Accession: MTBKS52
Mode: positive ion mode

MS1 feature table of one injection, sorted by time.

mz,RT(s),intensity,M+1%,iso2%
137.959,4,3.0e0,-,-
139.019,4,1.4e1,-,-
115.973,4,3.1e0,-,-
107.954,5,9.1e0,-,-
187.954,5,7.1e0,-,-
118.932,6,5.1e0,-,-
115.957,6,3.0e0,-,-
113.962,7,3.6e1,-,-
144.976,7,5.1e0,-,-
153.950,7,8.1e0,-,-
156.014,8,3.0e0,-,-
145.927,9,1.4e1,-,-
129.038,9,1.3e1,-,-
182.981,9,3.0e1,-,-
102.085,9,5.4e0,-,-
130.970,10,7.4e1,-,-
111.029,10,2.6e1,-,-
259.883,10,4.1e0,-,-
154.966,12,1.0e1,-,-
171.999,12,6.1e0,-,-
126.960,13,6.1e0,-,-
276.887,14,3.0e0,-,-
145.932,15,2.1e1,-,-
156.972,15,1.2e1,-,-
140.960,15,9.1e0,-,-
111.983,15,4.1e0,-,-
111.023,16,2.1e1,-,-
129.029,16,7.1e0,-,-
313.060,16,5.1e0,-,-
102.094,17,9.1e0,-,-
118.941,17,7.1e0,-,-
102.019,17,1.3e1,-,-
130.967,18,7.3e1,-,-
303.071,18,3.0e0,-,-
149.950,19,1.2e1,-,-
476.793,20,2.0e0,-,-
155.995,20,3.2e0,-,-
143.958,21,2.7e1,-,-
156.976,21,1.7e1,-,-
139.956,21,1.2e1,-,-
114.969,21,7.1e0,-,-
107.948,22,1.1e1,-,-
146.936,22,1.1e1,-,-
101.050,22,1.2e1,-,-
130.968,24,5.8e1,-,-
130.002,24,6.1e0,-,-
102.011,25,9.7e0,-,-
157.024,25,9.1e0,-,-
149.959,26,1.6e1,-,-
128.961,27,2.6e1,-,-
107.953,27,1.3e1,-,-
143.952,28,2.1e1,-,-
210.915,28,5.1e0,-,-
292.855,28,2.0e0,-,-
112.953,29,5.1e0,-,-
140.964,30,8.9e0,-,-
102.092,30,6.9e0,-,-
128.033,30,4.1e0,-,-
159.971,31,1.2e1,-,-
139.963,31,1.7e1,-,-
159.767,31,2.0e0,-,-
149.954,32,1.8e1,-,-
101.043,32,8.3e0,-,-
130.970,33,7.3e1,-,-
107.959,33,7.1e0,-,-
118.945,34,2.0e1,-,-
158.001,36,1.7e1,-,-
102.079,36,3.0e0,-,-
102.014,36,8.4e0,-,-
130.968,37,6.7e1,9,-
111.030,37,2.3e1,-,-
142.962,37,1.7e1,-,-
156.981,37,1.0e1,-,-
119.059,37,6.1e0,-,-
139.028,38,1.6e1,-,-
118.942,38,9.1e0,-,-
100.500,38,5.1e0,-,-
107.956,40,1.1e1,-,-
183.952,42,2.5e1,-,-
228.960,42,6.7e0,-,-
129.034,43,6.1e1,-,-
156.017,43,4.9e1,-,-
132.999,43,4.6e1,-,-
112.969,43,5.7e1,-,-
117.949,43,2.9e1,-,-
145.947,43,2.2e1,-,-
668.768,51,2.3e1,-,-
203.047,52,2.8e1,-,-
405.014,54,6.6e1,-,-
134.046,56,4.6e1,-,-
838.096,57,3.1e1,-,-
141.016,58,6.2e1,-,-
572.072,58,4.7e1,-,-
486.012,58,3.5e1,-,-
133.060,58,2.5e1,-,-
530.059,59,3.6e1,-,-
861.077,59,2.4e1,-,-
797.130,59,2.3e1,-,-
462.171,59,1.8e1,-,-
531.065,60,5.3e1,-,-
